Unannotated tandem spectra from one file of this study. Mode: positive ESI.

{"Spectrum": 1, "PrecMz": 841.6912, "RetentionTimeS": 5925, "peak_list": {"81.070": 4, "85.066": 5, "100.112": 4, "161.129": 4, "179.140": 15, "259.204": 5, "277.214": 42, "278.220": 5, "547.471": 65, "548.474": 11, "559.434": 5, "561.449": 35, "562.448": 10, "587.462": 8, "603.533": 7, "613.481": 100, "615.503": 6, "841.679": 38}}

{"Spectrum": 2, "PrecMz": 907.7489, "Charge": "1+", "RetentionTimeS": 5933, "peak_list": {"184.073": 39, "277.216": 50, "286.989": 28, "493.387": 26, "494.392": 24, "507.404": 27, "508.405": 27, "533.420": 41, "534.419": 48, "577.519": 47, "578.522": 100, "590.486": 36, "599.503": 24, "611.464": 52, "616.501": 44, "630.552": 44, "854.733": 23, "872.744": 33}}

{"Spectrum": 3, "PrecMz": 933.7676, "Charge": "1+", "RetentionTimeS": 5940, "peak_list": {"277.214": 27, "278.217": 17, "286.989": 17, "339.290": 15, "493.387": 57, "494.391": 32, "495.396": 14, "533.417": 31, "534.417": 27, "598.486": 19, "603.532": 40, "604.536": 96, "615.497": 60, "616.500": 100, "617.501": 20, "880.742": 28, "898.757": 94, "899.756": 18}}

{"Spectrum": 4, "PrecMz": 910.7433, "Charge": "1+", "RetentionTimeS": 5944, "peak_list": {"46.066": 7, "211.150": 7, "283.016": 44, "284.016": 7, "291.211": 10, "309.219": 32, "549.486": 100, "550.489": 9, "601.502": 9, "612.462": 7, "613.469": 9, "619.469": 11, "628.533": 7, "650.517": 29, "651.525": 7, "875.710": 36, "876.712": 10, "893.714": 7}}

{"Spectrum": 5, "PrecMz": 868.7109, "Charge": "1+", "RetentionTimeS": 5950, "peak_list": {"68.063": 5, "135.114": 4, "137.132": 5, "164.150": 5, "179.142": 17, "277.215": 19, "278.218": 8, "539.400": 4, "573.485": 7, "574.491": 14, "577.520": 4, "587.463": 9, "588.467": 23, "590.475": 4, "613.482": 8, "614.488": 26, "851.710": 4, "868.706": 100}}

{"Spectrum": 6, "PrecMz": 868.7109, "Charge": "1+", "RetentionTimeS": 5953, "peak_list": {"81.069": 4, "135.118": 4, "150.134": 5, "179.142": 20, "180.145": 7, "277.215": 24, "278.216": 21, "285.222": 7, "341.301": 5, "573.485": 11, "574.490": 19, "587.459": 14, "588.471": 22, "589.480": 4, "611.461": 4, "613.483": 12, "614.485": 34, "868.704": 100}}

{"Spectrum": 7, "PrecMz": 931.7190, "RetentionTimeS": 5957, "peak_list": {"46.066": 100, "47.069": 19, "60.082": 50, "286.990": 59, "301.215": 15, "315.188": 12, "339.284": 21, "493.387": 33, "531.402": 19, "533.419": 75, "577.518": 13, "578.518": 28, "603.530": 67, "615.498": 78, "640.499": 12, "797.666": 20, "896.742": 21, "897.755": 38}}

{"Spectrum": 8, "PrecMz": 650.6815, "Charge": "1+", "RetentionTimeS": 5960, "peak_list": {"44.050": 9, "57.069": 3, "67.052": 4, "83.085": 2, "93.071": 3, "184.070": 3, "264.265": 3, "268.299": 4, "282.314": 92, "283.318": 9, "300.323": 38, "368.390": 15, "369.389": 3, "500.549": 3, "563.260": 3, "632.669": 71, "633.672": 14, "650.679": 100}}

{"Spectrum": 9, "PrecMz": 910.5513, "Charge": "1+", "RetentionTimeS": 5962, "peak_list": {"46.066": 2, "221.184": 1, "283.017": 29, "284.017": 5, "309.224": 1, "549.484": 5, "593.512": 2, "597.486": 3, "613.483": 4, "615.495": 5, "619.535": 2, "649.513": 2, "650.519": 8, "651.533": 1, "875.698": 2, "875.751": 2, "893.720": 2, "910.547": 100}}

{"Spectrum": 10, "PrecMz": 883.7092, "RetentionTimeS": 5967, "peak_list": {"74.097": 6, "153.092": 3, "179.141": 4, "184.069": 2, "233.187": 3, "277.216": 15, "548.478": 2, "573.486": 13, "585.446": 2, "587.466": 18, "589.477": 2, "599.503": 4, "606.553": 5, "611.473": 2, "613.479": 18, "627.454": 2, "867.700": 8, "883.707": 100}}

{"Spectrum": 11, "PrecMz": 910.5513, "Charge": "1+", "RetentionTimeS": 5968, "peak_list": {"184.070": 1, "283.017": 38, "284.018": 4, "286.987": 3, "549.479": 3, "597.485": 4, "598.494": 2, "599.495": 2, "613.476": 3, "615.496": 6, "628.541": 3, "629.538": 2, "649.509": 2, "650.514": 9, "651.524": 2, "875.700": 2, "893.708": 2, "910.547": 100}}

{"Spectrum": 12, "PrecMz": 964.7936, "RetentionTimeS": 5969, "peak_list": {"46.066": 100, "74.096": 3, "96.088": 2, "135.115": 3, "149.132": 3, "163.146": 5, "311.235": 2, "413.224": 2, "556.172": 3, "575.497": 4, "595.466": 2, "599.501": 4, "623.494": 2, "624.491": 2, "781.719": 3, "901.720": 2, "929.755": 15, "930.746": 2}}

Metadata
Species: Homo sapiens
Acquired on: 6545 Q-TOF LC/MS
Study: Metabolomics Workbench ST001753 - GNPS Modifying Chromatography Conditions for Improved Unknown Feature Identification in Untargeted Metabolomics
